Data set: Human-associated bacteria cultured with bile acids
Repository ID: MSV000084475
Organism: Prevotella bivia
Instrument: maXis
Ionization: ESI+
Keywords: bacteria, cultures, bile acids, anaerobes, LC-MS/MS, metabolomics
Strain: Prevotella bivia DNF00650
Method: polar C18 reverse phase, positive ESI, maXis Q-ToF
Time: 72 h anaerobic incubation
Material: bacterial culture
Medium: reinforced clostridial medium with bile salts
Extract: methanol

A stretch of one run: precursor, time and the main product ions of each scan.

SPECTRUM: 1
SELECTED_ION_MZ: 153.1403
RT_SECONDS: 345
# M/Z,relative abundance
81.0351,12
83.0532,11
92.0359,6
96.0807,17
98.0850,18
127.0858,12
153.1387,100

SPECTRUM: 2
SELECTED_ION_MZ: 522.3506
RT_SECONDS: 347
# M/Z,relative abundance
86.0978,10
98.9836,12
104.1071,22
125.0031,13
128.9551,23
184.0719,100
185.0782,9
215.1473,11
250.1223,8
266.9102,14
298.9118,18
311.1818,9
313.2170,10
339.2837,9
457.1407,10
461.2920,8
478.2568,10
520.8042,13

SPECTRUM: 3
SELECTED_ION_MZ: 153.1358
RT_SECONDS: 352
# M/Z,relative abundance
96.0807,12
98.0682,8
106.0497,4
110.0579,5
111.0922,5
112.0921,4
125.1057,7
144.0886,5
153.1382,100

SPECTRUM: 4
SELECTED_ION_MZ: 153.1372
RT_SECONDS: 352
# M/Z,relative abundance
96.0801,7
113.0935,5
125.1074,19
153.1392,100

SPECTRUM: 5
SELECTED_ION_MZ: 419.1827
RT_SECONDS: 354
# M/Z,relative abundance
83.0631,16
90.9773,11
104.9926,11
119.0859,14
149.0281,5
159.0713,4
161.0143,6
219.1002,6
221.0512,6
240.2746,9
321.1434,32
353.2673,6
361.3225,7
419.1885,100

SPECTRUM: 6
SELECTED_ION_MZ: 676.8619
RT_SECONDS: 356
# M/Z,relative abundance
174.9589,11
184.8885,10
200.9521,100
226.9511,15
232.9956,12
271.1309,10
302.8895,8
322.3326,13
336.9289,54
338.3433,35
341.1584,8
345.1299,11
347.1669,10
403.2726,12
404.8951,12
540.3176,9
673.9475,10
673.9768,11

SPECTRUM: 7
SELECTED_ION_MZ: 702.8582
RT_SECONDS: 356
# M/Z,relative abundance
83.0608,7
158.9617,11
162.0787,8
203.0668,8
226.9516,100
291.9092,7
294.9430,7
316.1944,9
321.3196,8
343.1357,9
361.3277,7
368.1317,8
421.2280,8
422.8080,10
430.1665,9
438.1958,8
505.2389,8
577.3015,8

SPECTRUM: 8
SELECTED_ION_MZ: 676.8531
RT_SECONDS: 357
# M/Z,relative abundance
97.0998,12
128.9545,9
155.1844,14
179.0691,10
184.8864,14
200.9534,100
226.9532,13
245.0705,11
303.1664,10
334.8602,10
338.2546,11
338.3412,14
339.1016,11
346.7926,10
347.1381,13
404.9227,12
431.8506,10
660.4999,12

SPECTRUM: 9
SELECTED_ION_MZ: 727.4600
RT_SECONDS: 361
# M/Z,relative abundance
90.9805,13
158.9643,18
184.8867,14
226.9560,15
249.0477,11
252.8795,24
253.8719,11
270.8871,11
301.1506,11
320.8683,42
357.1539,14
357.2361,12
375.9167,11
456.8606,11
463.2936,14
494.1741,12
558.2260,11
727.4528,100

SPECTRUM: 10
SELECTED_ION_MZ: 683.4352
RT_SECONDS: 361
# M/Z,relative abundance
90.9791,13
128.9565,10
184.8849,9
191.0333,8
202.8951,12
232.9085,8
285.0006,9
294.8774,7
321.8597,8
330.2455,8
336.9221,16
351.1751,11
394.3313,10
404.9131,9
414.9703,9
416.2849,11
538.1984,8
683.4315,100

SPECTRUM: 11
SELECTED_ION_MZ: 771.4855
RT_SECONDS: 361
# M/Z,relative abundance
128.9553,18
145.0054,10
158.9649,11
184.0693,10
216.1747,11
226.9511,42
262.1718,11
336.9195,10
341.1715,9
358.2851,10
368.7833,11
406.8117,9
430.9174,16
538.9888,14
566.9792,10
573.1094,11
752.1324,10
771.4805,100

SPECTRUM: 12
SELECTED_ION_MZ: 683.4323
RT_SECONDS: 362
# M/Z,relative abundance
109.1024,6
149.0194,3
158.9673,9
186.0861,4
186.2180,5
200.9529,6
216.9209,12
225.0415,3
229.1083,3
264.9355,4
284.8308,4
294.8632,4
345.2323,4
346.7807,3
544.3070,3
597.1353,5
667.3040,4
683.4301,100
